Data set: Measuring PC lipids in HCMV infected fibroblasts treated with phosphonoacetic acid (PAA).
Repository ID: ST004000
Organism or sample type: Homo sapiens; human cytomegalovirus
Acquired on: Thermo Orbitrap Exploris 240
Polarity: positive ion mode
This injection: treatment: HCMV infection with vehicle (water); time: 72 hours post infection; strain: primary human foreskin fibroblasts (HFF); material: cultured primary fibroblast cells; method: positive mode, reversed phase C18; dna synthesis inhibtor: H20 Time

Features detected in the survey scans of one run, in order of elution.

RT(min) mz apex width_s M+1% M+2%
9.40 896.6350 9.1e4 14 - -
9.40 865.7133 7.5e4 8 - -
9.40 355.0696 7.3e4 21 - -
9.40 804.6044 6.5e4 25 - -
9.43 946.7248 1.2e5 39 - -
9.45 634.6496 6.8e5 5 53 13
9.45 735.7701 2.5e5 5 53 -
9.45 721.7544 2.0e5 5 - -
9.45 711.7339 1.5e5 3 - -
9.45 668.6188 1.4e5 7 - -
9.45 710.6660 1.2e5 6 - -
9.45 752.7128 1.0e5 6 - -
9.45 544.1378 6.5e4 13 - -
9.45 724.6816 6.3e4 8 - -
9.46 753.7802 2.5e5 7 74 -
9.46 739.7645 1.5e5 7 56 -
9.46 885.7139 9.3e4 28 - -
9.46 734.5687 7.7e4 14 - -
9.46 582.8624 7.3e4 6 - -
9.46 213.2042 6.8e4 56 - -
9.46 864.6259 6.4e4 7 - -
9.46 626.2826 6.2e4 9 - -
9.48 684.6288 2.1e5 6 - -
9.48 660.6656 1.9e5 6 58 -
9.48 699.2560 1.0e5 17 - -
9.50 678.6757 2.2e5 5 57 -
9.50 367.3362 2.2e5 6 - -
9.50 726.6759 1.2e5 5 67 -
9.50 761.7861 9.2e4 4 - -
9.50 768.7228 7.6e4 5 - -
9.50 947.7292 7.6e4 19 - -
9.50 300.0722 6.8e4 33 - -
9.50 536.1653 6.4e4 25 - -
9.50 496.4201 6.1e4 11 - -
9.51 751.7651 2.0e5 5 - -
9.51 385.3467 1.7e5 7 - -
9.51 689.5843 1.4e5 5 59 -
9.51 884.7102 1.4e5 27 - -
9.51 236.1726 8.3e4 13 - -
9.53 664.6599 6.7e5 5 44 -
9.53 646.6495 2.6e5 5 62 -
9.53 765.7804 2.0e5 7 62 -
9.53 686.6415 2.0e5 5 - -
9.53 694.6341 1.1e5 5 - -
9.53 846.6950 1.1e5 18 - -
9.53 624.8459 1.0e5 19 - -
9.53 591.4363 8.1e4 17 - -
9.53 453.4780 7.7e4 42 - -
9.53 790.6241 7.3e4 11 - -
9.54 415.2724 2.2e5 217 - -
9.54 854.6983 1.9e5 30 - -
9.54 699.5931 6.6e4 11 - -
9.54 531.4620 6.4e4 20 - -
9.56 880.7146 1.7e5 26 58 -
9.56 832.7060 8.3e4 20 - -
9.56 324.2468 7.3e4 20 - -
9.56 556.2554 6.3e4 11 - -
9.58 830.6992 3.2e5 20 - -
9.58 804.6836 1.2e5 19 - -
9.58 840.6844 7.2e4 7 78 -
9.58 817.7085 7.1e4 12 - -
9.58 808.5836 6.8e4 13 - -
9.59 815.6354 7.4e4 16 - -
9.61 546.4517 7.6e4 11 - -
9.63 647.4583 4.4e5 6 34 -
9.63 312.3261 8.8e4 19 - -
9.63 805.6868 5.9e4 14 - -
9.64 857.7187 1.4e5 15 - -
9.64 424.8967 8.9e4 38 - -
9.64 205.0859 6.1e4 15 - -
9.66 443.2193 7.4e4 26 - -
9.67 858.6940 3.4e5 7 53 -
9.67 880.6769 1.3e5 6 59 -
9.67 814.5580 6.4e4 18 - -
9.67 512.4154 5.9e4 17 - -
9.69 831.7025 2.0e5 20 - -
9.71 856.7148 2.1e5 20 - -
9.71 624.2360 9.7e4 18 - -
9.71 835.2396 8.0e4 22 - -
9.71 1056.6826 7.3e4 9 - -
9.71 972.7401 6.9e4 8 - -
9.72 922.7255 4.5e5 27 57 -
9.72 874.7165 1.6e5 22 - -
9.72 240.2322 1.2e5 52 - -
9.72 906.7303 8.7e4 17 - -
9.72 901.7356 7.5e4 11 - -
9.72 734.5676 7.3e4 16 - -
9.72 497.3812 6.0e4 13 - -
9.74 722.7133 1.2e5 4 - -
9.74 258.2701 7.0e4 40 - -
9.74 708.4941 6.5e4 5 - -
9.75 660.6651 5.5e5 5 56 -
9.75 779.7959 5.2e5 5 63 -
9.75 700.6575 4.1e5 5 55 20
9.75 765.7806 3.2e5 4 45 -
9.75 737.7496 2.8e5 4 38 -
9.75 751.7650 2.1e5 5 - -
9.75 431.2375 1.4e5 7 - -
9.75 762.5928 7.5e4 9 - -
9.75 862.6470 6.6e4 25 - -
